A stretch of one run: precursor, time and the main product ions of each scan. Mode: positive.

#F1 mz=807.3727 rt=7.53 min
79.9442(0.18), 94.9141(0.27), 171.0632(1.00),
171.0897(0.22), 236.9940(0.16), 270.9769(0.20),
294.2471(0.22), 298.1757(0.18), 353.2499(0.24),
464.8332(0.21), 496.9207(0.19), 498.9750(0.18),
519.8377(0.22), 589.4270(0.22), 599.6715(0.21),
604.3844(0.20), 618.1392(0.25), 650.7665(0.17),
652.8123(0.24), 653.5186(0.16), 658.4280(0.20),
659.3058(0.18), 660.2811(0.22), 660.3580(0.17),
660.8128(0.19), 667.3870(0.16), 700.4673(0.18),
800.0654(0.20)

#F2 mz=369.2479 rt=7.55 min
97.0982(0.51), 111.0422(0.52), 115.0360(1.00),
116.0422(0.45), 156.1409(0.45), 171.0818(0.50),
172.0742(0.51), 183.0931(0.52), 189.0383(0.42),
201.0189(0.56), 207.1315(0.50), 223.1223(0.45),
224.0976(0.51), 228.0319(0.43), 228.9688(0.50),
228.9914(0.47), 230.9900(0.48), 235.1304(0.43),
269.2677(0.51), 271.0685(0.50), 279.0953(0.48),
279.1243(0.43), 285.0093(0.49), 292.2959(0.49),
295.2029(0.51), 299.0347(0.45), 333.2631(0.45),
367.2113(0.43)

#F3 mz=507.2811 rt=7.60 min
145.0552(0.22), 171.0645(0.25), 185.0789(0.21),
190.0129(0.21), 204.1037(0.24), 215.1461(0.25),
225.0649(0.25), 236.1256(0.20), 237.1595(0.24),
295.2045(0.26), 296.1947(0.21), 323.2161(0.24),
327.0995(0.32), 355.2261(0.20), 355.2711(0.22),
359.2851(0.21), 361.1623(0.22), 370.8723(0.25),
371.2102(0.21), 391.2797(0.21), 413.2669(1.00),
414.1697(0.20), 415.2738(0.35), 443.3402(0.25),
487.2965(0.25), 504.3015(0.22), 504.3322(0.53),
505.3701(0.27)

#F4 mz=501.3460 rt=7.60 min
69.0614(0.09), 113.0100(0.09), 118.0666(0.09),
140.0695(0.08), 162.9977(0.08), 171.0639(1.00),
171.0976(0.10), 173.0808(0.08), 198.9860(0.09),
229.0360(0.10), 266.1675(0.08), 267.1806(0.08),
290.0907(0.09), 291.8952(0.10), 315.2127(0.09),
326.2729(0.09), 328.9650(0.09), 335.1645(0.10),
346.3999(0.09), 353.2627(0.15), 354.2711(0.08),
355.1924(0.11), 387.1764(0.08), 397.3484(0.08),
398.2737(0.09), 413.2727(0.13), 445.3553(0.09),
501.3482(0.13)

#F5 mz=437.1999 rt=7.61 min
107.9608(0.76), 135.0255(0.72), 153.0384(0.63),
169.0904(0.82), 171.0626(1.00), 187.0616(0.78),
194.1077(0.76), 207.0744(0.53), 209.0908(0.54),
225.2124(0.67), 227.1891(0.60), 247.2407(0.54),
249.0449(0.57), 255.1252(0.89), 265.1013(0.54),
273.2534(0.82), 307.1490(0.68), 310.8154(0.60),
323.1521(0.58), 342.9851(0.60), 343.1729(0.60),
345.2055(0.78), 347.1775(0.88), 356.1562(0.60),
372.1946(0.58), 379.2670(0.71), 435.2182(0.76),
435.2552(0.79)

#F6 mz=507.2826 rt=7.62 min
147.1242(0.55), 173.0695(0.60), 177.0088(0.61),
181.0274(0.60), 189.0247(0.61), 195.1896(0.66),
205.0422(0.60), 239.0925(0.61), 248.3143(0.71),
256.2475(0.54), 295.1655(0.55), 295.1981(0.54),
296.2563(0.55), 301.1403(0.82), 302.1426(0.55),
313.2146(0.58), 321.2355(0.60), 333.2053(0.55),
334.9352(0.67), 361.1531(0.72), 361.8260(0.54),
374.1535(0.64), 389.2293(0.55), 415.2541(1.00),
415.2804(0.93), 447.2697(0.78), 454.9707(0.64),
505.3290(0.59)

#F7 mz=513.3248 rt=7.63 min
104.0994(0.24), 112.0819(0.23), 123.0684(0.19),
171.0611(0.23), 173.0172(0.30), 173.0721(0.19),
179.9482(0.19), 180.0709(0.19), 182.9426(0.20),
184.0874(0.22), 198.9832(0.24), 209.1253(0.19),
223.0899(0.19), 230.9599(0.22), 231.1443(0.22),
235.1428(0.21), 238.1158(0.20), 240.9209(0.24),
267.2585(0.20), 270.2771(0.25), 323.2307(0.19),
341.3021(1.00), 342.3046(0.36), 344.9913(0.20),
369.2390(0.20), 401.2859(0.21), 405.2350(0.23),
421.1912(0.23)

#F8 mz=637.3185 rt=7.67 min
117.0661(0.16), 184.0729(0.16), 193.1474(0.17),
221.9950(0.16), 304.2603(0.54), 305.2624(0.38),
327.1350(0.17), 337.0258(0.24), 353.2653(0.89),
354.2643(0.38), 355.3194(0.20), 379.2317(0.17),
379.2762(0.29), 385.2246(0.17), 393.0861(0.16),
395.0905(0.17), 400.8912(0.17), 456.2731(0.18),
485.3270(0.16), 517.3696(0.17), 525.1776(0.24),
559.4579(0.18), 577.0042(0.18), 581.2434(1.00),
581.3588(0.18), 582.2499(0.55), 635.4396(0.22),
635.4835(0.20)

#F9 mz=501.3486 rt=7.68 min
65.9896(0.11), 110.0762(0.10), 131.0145(0.10),
141.0571(0.08), 165.0475(0.09), 170.9985(0.09),
171.0631(1.00), 172.0681(0.20), 173.0658(0.09),
181.0834(0.11), 238.1063(0.09), 254.1349(0.10),
254.1761(0.11), 295.1959(0.12), 319.1821(0.09),
337.1962(0.11), 339.2091(0.09), 349.2548(0.09),
353.2612(0.09), 354.2646(0.17), 375.1614(0.09),
413.2737(0.16), 417.2868(0.09), 443.2475(0.09),
443.3103(0.09), 447.3427(0.10), 499.3151(0.10),
499.4767(0.09)

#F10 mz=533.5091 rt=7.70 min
119.0863(0.52), 137.0873(0.48), 149.1400(0.45),
157.0217(0.49), 172.0689(0.42), 197.1919(0.46),
200.9568(0.51), 203.0056(0.49), 219.1365(0.46),
263.2040(0.43), 278.2349(1.00), 307.8739(0.43),
315.1535(0.44), 341.3076(0.57), 356.1407(0.49),
365.1503(0.47), 384.8438(0.43), 388.2132(0.43),
399.1812(0.44), 431.3102(0.43), 442.3079(0.54),
443.1931(0.71), 443.3648(0.46), 444.2696(0.46),
469.3625(0.44), 476.3063(0.62), 531.2560(0.71),
531.3809(0.85)

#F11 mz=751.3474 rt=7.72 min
185.0787(0.19), 206.0598(0.13), 228.2241(0.12),
263.1106(0.10), 288.9272(0.12), 330.8934(0.10),
351.1901(0.10), 353.2640(0.14), 354.2664(0.10),
363.2873(0.10), 364.2126(0.13), 365.1429(0.10),
397.1698(0.12), 419.3516(0.14), 420.3227(0.11),
421.2697(0.11), 579.2517(0.12), 580.5685(0.10),
610.0436(0.15), 659.1528(0.11), 659.2849(1.00),
659.4095(0.11), 660.2992(0.33), 660.4245(0.10),
661.2902(0.13), 713.9778(0.10), 731.2475(0.11),
749.4855(0.10)

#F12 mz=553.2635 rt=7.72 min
132.9884(0.73), 166.0018(0.83), 181.0835(0.65),
223.0095(0.86), 225.1048(0.65), 226.1322(0.67),
231.1442(1.00), 239.1477(0.71), 257.1681(0.76),
283.1125(0.65), 297.1089(0.76), 302.2653(0.81),
306.8317(0.65), 345.2386(0.98), 350.8883(0.67),
370.8300(0.84), 376.3180(0.65), 405.1827(0.67),
408.2209(0.67), 459.2599(0.79), 460.1978(0.67),
484.2679(0.81), 525.5520(0.79), 535.2095(0.68),
535.4350(0.87), 550.4787(0.81), 551.3632(0.83),
551.4057(0.70)

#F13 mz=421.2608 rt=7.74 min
55.0531(0.43), 153.0568(1.00), 154.0632(0.41),
171.0599(0.42), 187.0287(0.39), 231.1432(0.75),
237.1113(0.43), 251.1199(0.39), 267.1802(0.41),
292.1598(0.38), 309.1288(0.42), 310.1212(0.53),
314.2210(0.38), 321.1994(0.39), 322.8979(0.37),
326.2509(0.45), 329.2444(0.43), 331.1138(0.41),
331.2978(0.43), 338.2910(0.48), 359.2582(0.39),
387.2379(0.37), 401.2854(0.38), 415.3029(0.39),
419.1940(0.43), 419.2591(0.38), 419.2982(0.43),
419.3242(0.50)

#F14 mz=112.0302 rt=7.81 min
98.9744(1.00)

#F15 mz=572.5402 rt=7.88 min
124.0828(0.26), 144.0698(0.23), 146.0984(0.30),
149.0174(0.26), 164.9913(0.24), 224.1094(0.23),
243.1027(0.29), 269.9630(0.23), 289.1192(0.23),
291.1106(0.26), 291.1886(0.24), 291.2191(0.36),
303.0503(0.23), 375.1845(0.25), 379.7391(0.25),
423.2095(0.23), 427.3099(0.23), 479.1685(0.23),
480.3505(0.25), 483.2311(0.39), 525.2964(0.26),
526.5083(1.00), 527.0114(0.49), 539.8191(0.23),
569.2191(0.24), 569.3827(0.33), 570.3463(0.31),
570.3890(0.36)

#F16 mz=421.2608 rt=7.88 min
125.0640(0.50), 135.0531(0.41), 142.0080(0.36),
149.0234(0.37), 153.0527(1.00), 153.0776(0.83),
165.1318(0.41), 169.0178(0.36), 173.0144(0.44),
181.9942(0.61), 185.1192(0.45), 192.1042(0.47),
223.0509(0.40), 231.1482(0.52), 239.1691(0.45),
279.1550(0.45), 280.1093(0.40), 299.1790(0.36),
310.1353(0.36), 329.2358(0.55), 331.1537(0.37),
353.2609(0.42), 361.2396(0.46), 362.2403(0.37),
363.2794(0.36), 365.1920(0.37), 401.1859(0.37),
419.2707(0.41)

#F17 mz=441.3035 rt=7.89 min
98.1078(0.59), 112.0317(0.49), 115.0318(0.53),
123.0087(0.56), 125.0593(0.48), 126.0619(0.51),
131.0031(0.48), 157.0615(0.47), 176.1328(0.62),
177.1238(0.50), 181.0753(0.56), 187.0559(0.51),
187.0749(0.49), 194.1601(0.51), 211.0791(0.47),
222.9232(0.69), 253.1422(0.50), 258.9182(0.45),
276.9997(0.43), 277.9470(0.45), 294.1037(0.49),
306.8698(0.47), 315.1134(0.51), 317.2100(0.48),
347.1912(0.49), 349.2035(0.51), 353.2675(1.00),
372.4166(0.53)

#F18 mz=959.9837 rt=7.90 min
164.0782(0.36), 232.8096(0.43), 243.0903(0.39),
252.1039(0.46), 318.6600(0.35), 325.2599(0.39),
327.1278(0.45), 353.2631(0.56), 380.2662(0.49),
401.2654(0.47), 424.8910(0.39), 441.3029(0.44),
478.4305(0.38), 501.2379(0.43), 523.4750(0.37),
553.2594(0.43), 625.3974(0.42), 632.3533(0.44),
633.4939(0.44), 659.2773(1.00), 678.2277(0.45),
681.5557(0.44), 687.1585(0.39), 697.7067(0.42),
728.2979(0.38), 810.2658(0.39), 871.9890(0.36),
892.4766(0.36)

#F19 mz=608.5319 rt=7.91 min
99.0475(0.06), 120.0190(0.05), 123.0462(0.05),
123.0616(0.05), 181.0860(0.07), 191.1820(0.05),
198.9885(0.05), 217.0838(0.06), 226.9491(0.05),
246.2783(0.05), 246.9934(0.05), 252.2268(0.07),
278.2935(0.05), 310.3418(0.05), 325.2699(0.05),
349.1415(0.05), 351.3052(0.05), 353.2647(1.00),
354.2678(0.13), 355.2758(0.11), 397.2289(0.05),
399.2406(0.05), 416.2070(0.05), 425.2653(0.05),
438.8419(0.05), 475.3118(0.05), 605.4030(0.07),
605.5087(0.05)

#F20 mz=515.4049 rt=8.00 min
133.0870(0.26), 136.1159(0.25), 137.0619(0.27),
146.0961(0.25), 151.1525(0.26), 171.0581(0.25),
177.1106(0.27), 179.9187(0.28), 185.0868(0.27),
187.0550(0.99), 187.0804(0.27), 226.9522(0.25),
249.1545(0.26), 310.9974(0.26), 338.1741(0.34),
350.2569(1.00), 350.7503(0.26), 353.2760(0.49),
354.2671(0.32), 365.1466(0.28), 367.0945(0.26),
383.1840(0.26), 401.2418(0.27), 412.7260(0.25),
424.1961(0.25), 429.3801(0.27), 455.8529(0.29),
496.2294(0.28)

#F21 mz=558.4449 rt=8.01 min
58.9576(0.19), 71.9194(0.16), 131.0039(0.18),
135.0046(0.17), 203.0736(0.19), 220.1355(0.15),
220.9328(0.23), 243.0905(0.14), 256.2635(1.00),
257.2704(0.26), 277.1356(0.15), 325.2714(0.15),
350.7542(0.17), 373.0195(0.17), 408.4230(0.16),
413.2675(0.16), 415.2819(0.14), 427.3101(0.14),
434.9894(0.20), 447.2167(0.17), 479.1966(0.20),
499.4814(0.15), 534.8185(0.16), 555.2573(0.48),
556.2802(0.28), 556.3303(0.18), 556.4850(0.15),
556.5226(0.15)

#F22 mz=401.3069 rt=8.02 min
123.0441(0.24), 137.0757(0.19), 149.0187(0.23),
171.0627(0.36), 171.1001(0.21), 172.0664(0.26),
184.0901(0.27), 185.0031(0.29), 198.9270(0.20),
207.0772(0.27), 244.9791(0.27), 247.2031(0.19),
250.1191(0.36), 256.9449(0.22), 257.1171(0.27),
283.1527(0.22), 283.2598(0.22), 294.2813(0.26),
296.9856(0.32), 311.2999(0.20), 325.2536(0.22),
335.2263(0.23), 343.2207(0.25), 359.2812(0.22),
382.4177(0.25), 399.2173(0.22), 399.3130(1.00),
401.3124(0.21)

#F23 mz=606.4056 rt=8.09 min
124.0828(0.38), 133.0809(0.38), 147.0203(0.41),
155.1040(0.35), 193.0893(0.45), 200.1402(0.42),
210.1096(0.46), 232.1184(0.35), 261.1145(0.39),
267.1249(0.41), 280.1591(0.37), 301.2150(0.37),
303.2372(0.54), 330.2461(0.35), 335.2141(0.38),
398.2798(0.35), 408.7242(0.39), 412.2008(0.47),
487.0807(0.36), 493.2129(0.40), 513.2350(0.35),
515.2776(0.39), 562.5143(0.35), 603.1625(0.35),
603.4088(0.54), 603.8855(0.39), 604.4337(0.47),
606.4078(1.00)

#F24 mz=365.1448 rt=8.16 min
112.0229(1.00), 121.0341(0.89), 123.0396(0.72),
137.8520(0.77), 149.0283(0.85), 161.0942(0.72),
165.0921(0.89), 167.0718(0.89), 197.0300(0.87),
221.0776(0.74), 221.1042(0.79), 227.1170(0.72),
231.0927(0.75), 233.1406(0.62), 237.1164(0.75),
250.1850(0.68), 251.0940(0.79), 260.9893(0.64),
268.1205(0.79), 278.7665(0.64), 289.0956(0.83),
306.2085(0.87), 319.2284(1.00), 335.1678(0.68),
349.0320(0.91), 351.2011(0.85), 363.1720(1.00),
363.2151(0.68)

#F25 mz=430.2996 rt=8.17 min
97.0648(0.56), 112.9846(0.51), 115.0355(0.59),
128.0815(0.65), 143.1120(0.67), 161.1277(0.56),
190.9650(0.51), 219.1071(0.60), 223.0421(0.61),
226.9618(0.51), 231.0988(0.67), 253.0426(0.52),
280.1173(0.51), 281.1353(0.46), 303.2893(0.61),
311.2815(0.51), 312.3137(0.54), 318.1679(1.00),
331.1248(0.57), 331.2045(0.51), 335.2167(0.89),
358.2603(0.62), 384.2278(0.48), 387.2896(0.63),
405.1105(0.48), 427.1909(0.65), 427.3347(0.48),
427.4580(0.56)

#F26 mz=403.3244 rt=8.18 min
113.1346(0.73), 150.0300(0.80), 164.9428(0.75),
165.9684(0.63), 169.0436(0.87), 179.0608(1.00),
180.0947(0.98), 185.0759(0.79), 195.0977(0.80),
198.1171(0.79), 219.1806(0.55), 261.1434(0.77),
275.1331(0.57), 280.1492(0.84), 289.1732(0.96),
289.2392(0.91), 291.7216(0.73), 304.2699(0.61),
313.0977(0.55), 313.2314(0.64), 333.1758(0.77),
340.3641(0.87), 342.2375(0.59), 342.8595(0.93),
348.1780(0.50), 364.2654(0.70), 401.2575(0.82),
401.3030(1.00)

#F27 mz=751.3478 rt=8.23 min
185.0786(0.10), 201.1202(0.09), 205.0874(0.11),
234.2742(0.10), 236.1649(0.11), 239.1229(0.10),
241.1164(0.11), 253.0677(0.10), 309.1869(0.09),
325.1635(0.09), 363.2187(0.08), 381.3565(0.11),
390.2650(0.10), 446.0944(0.09), 454.3806(0.09),
471.3286(0.09), 523.0519(0.08), 523.3475(0.08),
566.4305(0.09), 575.4814(0.09), 597.3555(0.11),
600.5526(0.08), 659.2844(1.00), 659.4034(0.10),
660.2914(0.85), 661.2850(0.16), 678.3830(0.09),
749.4896(0.08)

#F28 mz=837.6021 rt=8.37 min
117.8853(0.11), 156.1883(0.14), 158.0926(0.11),
175.1397(0.11), 247.2002(0.11), 265.1338(0.11),
306.2959(0.13), 314.3133(0.17), 317.0937(0.12),
324.0035(0.13), 358.3474(0.12), 428.9234(0.12),
433.2251(0.17), 450.3766(0.13), 451.2167(0.11),
454.3519(0.12), 463.3217(0.11), 479.4323(0.18),
483.3456(0.12), 510.4738(0.11), 527.7611(0.11),
528.8260(0.14), 549.2205(0.11), 573.3334(0.11),
653.4635(0.11), 657.5056(0.11), 791.3837(0.14),
837.5934(1.00)

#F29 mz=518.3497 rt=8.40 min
89.0639(0.18), 133.0871(0.15), 135.1296(0.16),
138.0600(0.14), 144.0700(0.13), 149.1280(0.13),
162.0497(0.14), 165.0554(0.18), 166.0807(0.13),
190.1199(0.16), 224.9588(0.15), 229.2923(0.13),
249.1108(0.16), 256.2698(0.16), 301.2063(0.21),
305.1937(0.14), 359.2663(0.15), 381.2993(0.21),
444.1822(0.13), 448.4164(0.14), 456.3089(0.13),
515.2418(0.14), 515.3784(0.30), 516.2610(0.14),
516.3275(0.43), 516.3694(0.29), 516.4461(0.14),
518.3458(1.00)

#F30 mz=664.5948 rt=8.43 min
133.0894(0.05), 134.9724(0.04), 135.0034(0.05),
193.1338(0.04), 207.1116(0.04), 222.1790(0.04),
230.9267(0.05), 269.0559(0.04), 282.8183(0.04),
285.2344(0.04), 306.2824(0.12), 307.1698(0.04),
309.1501(0.05), 309.2119(0.04), 311.9767(0.04),
337.3704(0.04), 341.1353(0.04), 341.2382(0.04),
365.2115(0.04), 381.2985(1.00), 382.3011(0.19),
399.2571(0.04), 511.3230(0.04), 555.2806(0.05),
561.4120(0.05), 623.4208(0.06), 661.4730(0.05),
662.5235(0.06)

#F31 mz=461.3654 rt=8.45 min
80.0616(0.65), 95.0847(0.53), 109.1001(0.53),
123.1191(0.91), 145.1021(0.70), 181.0793(0.78),
236.1225(0.54), 237.1043(0.53), 247.2094(0.57),
263.1204(0.79), 265.1789(0.53), 279.1154(0.57),
291.1313(0.63), 292.1805(0.53), 301.2127(1.00),
310.1671(0.53), 314.7151(0.67), 315.1738(0.54),
316.9271(0.56), 371.2156(0.67), 371.2425(0.65),
372.2328(0.63), 385.3397(0.63), 391.2442(0.80),
397.2215(0.54), 401.3058(0.63), 459.3419(0.78),
459.3729(0.83)

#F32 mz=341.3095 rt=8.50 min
105.0674(0.51), 155.0721(0.59), 163.0765(0.74),
177.1373(0.62), 181.0944(0.84), 191.1769(0.57),
197.0917(0.62), 206.9029(0.33), 224.9201(0.87),
226.0547(1.00), 227.0334(0.31), 227.0603(0.11),
232.1128(0.80), 251.0731(0.51), 251.1605(0.66),
269.1376(0.54), 282.3004(0.46), 284.2965(0.33),
285.1103(0.46), 293.1434(0.52), 295.1793(0.87),
315.2375(0.46), 337.3706(0.59)

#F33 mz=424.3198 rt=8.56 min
133.0573(0.10), 183.0643(0.13), 223.0492(0.14),
231.0838(0.10), 233.1195(0.11), 237.1594(0.11),
245.1560(0.40), 251.0792(0.11), 253.1092(0.11),
254.1604(0.11), 256.1647(0.10), 275.1565(0.14),
312.2156(0.10), 333.1689(0.16), 335.1535(0.11),
341.3074(0.11), 378.2867(1.00), 378.3270(0.15),
378.7903(0.97), 379.2942(0.11), 380.7826(0.12),
385.2276(0.17), 386.2496(0.19), 415.2737(0.19),
415.3023(0.21), 421.2234(0.15), 422.2545(0.12),
422.3636(0.14)

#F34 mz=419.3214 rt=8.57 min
95.0828(0.37), 104.0365(0.29), 111.1198(0.37),
116.0551(0.27), 137.1386(0.26), 153.0482(0.28),
176.8462(0.28), 213.1093(0.26), 235.0848(0.27),
277.0993(0.27), 277.1357(0.29), 284.0167(0.27),
289.0958(0.29), 292.2995(0.30), 295.1143(0.26),
295.1928(0.27), 313.1438(0.31), 322.1538(0.26),
327.2260(1.00), 331.9578(0.26), 334.2804(0.29),
347.2885(0.26), 355.1848(0.29), 361.1984(0.26),
364.1634(0.26), 402.3022(0.44), 416.3495(0.38),
417.4125(0.32)

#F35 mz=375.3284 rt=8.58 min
95.0845(0.82), 111.1114(0.76), 123.1191(0.70),
125.1372(0.42), 133.0962(0.68), 135.1156(0.84),
139.0359(0.74), 166.0685(0.66), 196.1408(0.98),
211.0966(0.84), 215.0935(0.72), 221.0807(0.66),
253.1439(0.98), 284.2915(1.00), 291.1855(0.80),
309.1733(0.58), 312.3139(0.44), 317.1787(0.90),
319.2054(0.70), 323.2127(0.64), 358.1175(0.44)

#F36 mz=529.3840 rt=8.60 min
119.0885(0.06), 144.0770(0.06), 171.0620(1.00),
172.0672(0.06), 180.0681(0.06), 190.0566(0.06),
191.0172(0.07), 200.1996(0.07), 213.1585(0.06),
221.1249(0.07), 228.2321(0.07), 244.2201(0.06),
245.2218(0.06), 262.2331(0.06), 268.9546(0.06),
312.3059(0.09), 315.1136(0.07), 325.2391(0.06),
327.2263(0.07), 371.1631(0.07), 380.2393(0.06),
381.2962(0.18), 384.2707(0.07), 412.1929(0.06),
441.3675(0.11), 469.4250(0.09), 527.3658(0.06),
527.4270(0.09)

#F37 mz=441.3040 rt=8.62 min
94.9568(0.46), 111.1113(0.41), 135.1179(0.48),
137.0501(0.45), 151.8990(0.41), 172.0742(0.48),
174.1883(0.45), 189.0519(0.56), 233.1315(0.54),
238.9325(0.48), 261.1725(0.43), 268.2963(0.51),
283.2597(0.42), 291.1854(0.42), 293.1324(0.78),
295.0696(0.49), 311.2902(0.42), 312.2927(0.44),
315.1630(0.46), 335.1867(0.47), 351.1788(0.76),
369.0553(0.46), 371.1669(0.51), 398.1530(0.54),
401.2697(0.53), 437.7516(0.47), 439.2244(0.44),
441.3045(1.00)

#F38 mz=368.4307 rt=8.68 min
85.9225(0.89), 103.1217(0.80), 105.0713(0.67),
115.0376(0.84), 117.0704(0.79), 119.0516(0.70),
137.0549(0.70), 145.0938(0.67), 147.1241(0.69),
149.1279(0.92), 159.1166(0.49), 163.0763(1.00),
165.0680(0.51), 172.1524(0.61), 183.0608(0.67),
190.1142(0.69), 205.1417(0.70), 217.0077(0.69),
225.1077(0.74), 248.2107(0.61), 252.1213(0.92),
280.1393(0.62), 292.2245(0.85), 298.1654(0.57),
301.1668(0.51), 324.3196(0.52), 363.2871(0.57),
364.2769(0.52)

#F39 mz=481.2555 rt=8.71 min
113.0565(0.29), 139.0358(0.44), 140.0411(0.29),
174.1080(0.49), 174.1371(0.31), 196.0933(0.30),
200.2011(0.28), 228.2301(0.37), 229.2345(0.28),
233.2165(0.28), 234.7860(0.35), 249.1012(0.32),
250.2448(0.29), 283.2703(0.29), 289.2038(0.27),
293.1226(0.28), 296.1465(0.27), 308.1636(0.28),
309.1382(0.32), 309.2536(0.28), 311.2928(0.45),
331.2262(0.30), 342.1862(0.30), 345.2533(0.32),
365.2530(0.31), 425.1900(0.36), 478.2655(0.30),
481.2516(1.00)

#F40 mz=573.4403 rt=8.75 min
103.1097(0.11), 131.0027(0.11), 133.0825(0.09),
135.0024(0.10), 158.9677(0.09), 181.0836(0.10),
193.0757(0.09), 194.9952(0.10), 227.9683(0.08),
251.0933(0.10), 261.0698(0.09), 262.1343(0.09),
277.1755(0.09), 293.1534(0.10), 321.1481(0.10),
327.2253(0.09), 371.1480(0.10), 390.3205(0.11),
399.3524(0.09), 442.4990(0.10), 463.2445(0.13),
483.3627(0.09), 528.3548(0.10), 570.3232(0.11),
571.2543(0.10), 571.3900(0.15), 571.4205(0.13),
573.4330(1.00)

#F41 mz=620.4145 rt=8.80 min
132.9884(0.57), 146.0961(0.53), 172.0664(0.55),
177.1133(0.73), 188.0978(0.53), 221.1387(0.58),
222.1137(0.57), 226.9463(0.57), 240.0927(0.55),
249.1044(0.77), 276.1435(0.59), 277.2317(0.66),
288.1533(0.56), 295.1688(0.56), 314.2390(0.66),
315.1878(0.65), 369.1815(0.58), 375.3081(0.56),
381.2831(0.59), 461.7860(0.56), 481.2927(0.59),
505.1636(0.58), 526.4991(0.70), 530.2485(0.65),
586.4427(0.58), 617.4560(0.74), 618.3846(0.93),
618.4550(1.00)

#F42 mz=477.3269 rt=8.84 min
125.0685(0.46), 153.0519(0.65), 169.0440(0.59),
180.9393(0.48), 195.1537(0.47), 198.9609(0.41),
209.0939(0.40), 223.0603(0.44), 235.0850(0.40),
235.1247(0.45), 287.1251(0.62), 304.1665(0.48),
305.1912(0.44), 315.2320(0.65), 319.1870(0.42),
365.1921(0.60), 385.1605(0.41), 385.2383(0.91),
386.2266(0.55), 387.2911(0.42), 417.3162(0.43),
418.2916(0.56), 427.4053(0.41), 474.3670(1.00),
474.3940(0.51), 475.2937(0.57), 475.3587(0.97),
475.3957(0.77)

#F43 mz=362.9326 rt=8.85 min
141.1447(0.26), 158.9713(0.31), 158.9782(0.26),
189.9336(0.27), 191.1825(0.26), 193.0953(0.32),
201.0502(0.29), 223.1405(0.33), 226.0429(0.28),
226.9541(0.31), 231.1384(0.28), 249.0989(0.28),
265.7948(0.33), 275.1667(0.27), 304.1145(0.28),
305.1800(0.32), 319.1621(0.31), 346.2114(0.27),
347.1740(0.30), 347.2148(0.26), 350.2819(0.28),
360.2382(0.47), 361.1507(0.49), 361.1938(0.62),
361.2290(0.48), 361.2728(1.00), 361.3074(0.31),
361.3564(0.37)

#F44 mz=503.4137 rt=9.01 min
138.0600(0.31), 168.9586(0.31), 200.0389(0.34),
204.1406(0.31), 221.1547(0.32), 261.1052(0.31),
264.3249(0.31), 273.1581(0.32), 277.1391(0.40),
289.0519(0.30), 301.1419(0.81), 320.0605(0.33),
322.6840(0.31), 329.2283(0.33), 361.2249(0.37),
375.3329(0.34), 387.3251(0.33), 413.2656(0.95),
414.2639(0.73), 414.3032(0.31), 415.3838(0.46),
447.2760(0.42), 470.7339(0.39), 485.3837(0.69),
501.3385(0.35), 501.3935(1.00), 501.4698(0.31),
501.5638(0.37)

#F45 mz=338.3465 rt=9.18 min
100.0773(0.14), 107.0854(0.15), 109.1013(0.11),
116.1067(0.12), 121.1111(0.13), 125.0174(0.19),
127.1093(0.17), 135.1194(0.26), 139.1089(0.13),
151.1432(0.13), 152.1103(0.17), 163.0818(0.14),
190.0270(0.17), 193.0789(0.12), 221.2645(0.14),
227.9124(0.17), 233.1139(0.15), 235.1371(0.12),
256.2634(1.00), 256.3221(0.15), 257.2661(0.26),
257.3026(0.14), 280.1268(0.12), 281.1794(0.15),
291.1590(0.14), 301.1332(0.12), 321.3145(0.12),
321.3466(0.14)

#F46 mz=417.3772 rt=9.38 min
123.0463(0.50), 123.0750(0.67), 146.9844(0.51),
149.0236(0.50), 155.0670(0.44), 189.0822(0.48),
221.1074(0.54), 227.1921(0.45), 232.9951(0.48),
233.0831(0.48), 263.1204(0.69), 265.1045(0.65),
269.1575(0.44), 277.1855(0.50), 283.7085(0.65),
289.1770(0.46), 303.2342(0.52), 305.2110(0.70),
321.1535(0.46), 332.1789(0.61), 344.3453(0.54),
357.2001(0.50), 361.2363(0.75), 369.2046(0.52),
388.1512(0.46), 397.4276(0.45), 415.3076(1.00),
415.4251(0.46)

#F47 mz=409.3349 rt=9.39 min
47.0436(0.42), 53.0751(0.54), 114.0864(0.49),
125.0950(0.42), 134.9978(0.54), 149.0558(0.53),
151.0768(0.47), 153.0851(0.56), 163.1069(0.49),
163.1501(0.49), 167.0951(0.45), 167.8851(0.49),
171.0066(0.49), 171.0534(0.54), 207.1317(0.45),
247.1407(0.43), 249.1830(0.43), 261.1020(0.45),
265.1758(0.52), 268.1304(0.43), 320.2384(0.53),
321.1642(0.46), 339.1770(0.54), 345.2314(0.53),
349.0881(0.42), 354.2262(0.46), 407.2281(1.00),
407.2619(0.46)

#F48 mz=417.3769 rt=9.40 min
119.0799(0.16), 137.1037(0.17), 147.0446(0.15),
161.1119(0.16), 177.1584(0.14), 189.0083(0.16),
193.0785(0.16), 207.1059(0.16), 231.0989(0.13),
237.1104(0.15), 247.1719(0.14), 251.0918(0.17),
262.0828(0.15), 267.1577(0.17), 272.1534(0.16),
297.2873(0.15), 303.1558(0.19), 305.1345(0.18),
327.1822(0.20), 349.1883(0.15), 358.2229(0.14),
359.2418(0.15), 363.1661(0.15), 367.2053(0.16),
400.3504(0.17), 401.2991(0.18), 415.3474(0.28),
417.3746(1.00)

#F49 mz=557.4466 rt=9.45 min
100.0813(0.53), 165.0986(0.47), 178.0804(0.52),
194.1878(0.45), 216.9157(0.50), 218.0899(0.46),
223.0955(0.61), 237.1231(0.54), 283.0722(0.52),
301.1288(0.47), 311.3094(0.57), 360.3143(0.63),
366.9116(0.53), 369.1851(0.47), 406.2798(0.55),
421.2565(0.50), 429.2357(0.49), 431.2773(0.48),
436.3090(0.47), 460.4450(0.50), 485.4059(0.68),
487.4190(0.47), 500.3704(0.50), 501.3494(0.50),
513.4197(0.52), 554.3654(1.00), 555.3524(0.65),
555.4251(0.95)

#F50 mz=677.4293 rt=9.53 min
123.0507(0.20), 137.0687(0.21), 201.1261(0.20),
220.9210(0.20), 226.9432(0.45), 235.1637(0.18),
239.0895(0.48), 257.1107(0.20), 270.9778(0.39),
279.0804(0.35), 294.1228(0.30), 339.2281(0.18),
358.2266(0.26), 363.2001(0.19), 371.2628(0.18),
384.2201(0.18), 426.6857(0.19), 477.3190(0.25),
617.4109(0.22), 618.4211(0.20), 668.4047(0.19),
673.4623(0.19), 673.5582(0.19), 674.4509(0.33),
675.4724(0.38), 675.5187(0.28), 675.8639(0.19),
677.4241(1.00)

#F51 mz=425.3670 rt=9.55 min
109.1030(0.82), 125.0260(0.82), 137.1269(0.60),
139.0359(0.65), 145.0238(0.78), 165.0910(0.60),
191.0970(0.74), 197.0189(0.62), 207.1058(0.62),
222.1107(0.63), 235.0908(0.66), 236.1377(0.57),
237.1106(0.78), 240.1327(0.62), 267.1804(1.00),
279.1296(0.68), 295.1824(0.63), 309.2886(0.75),
311.2886(0.88), 317.1005(0.58), 327.1748(0.58),
335.1898(0.91), 336.2682(0.68), 357.1661(0.72),
363.2039(0.65), 364.1784(0.68), 405.1787(0.58),
423.2139(0.92)

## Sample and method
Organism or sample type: Homo sapiens
Mass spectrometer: maXis
Preparation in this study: UPLC separation with high-resolution qTOF MS on a Bruker maXis.
Method: UPLC, Bruker maXis
Material: sputum
Clinical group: cystic fibrosis
Study: UPLC May 2014 CF Sputum
Accession: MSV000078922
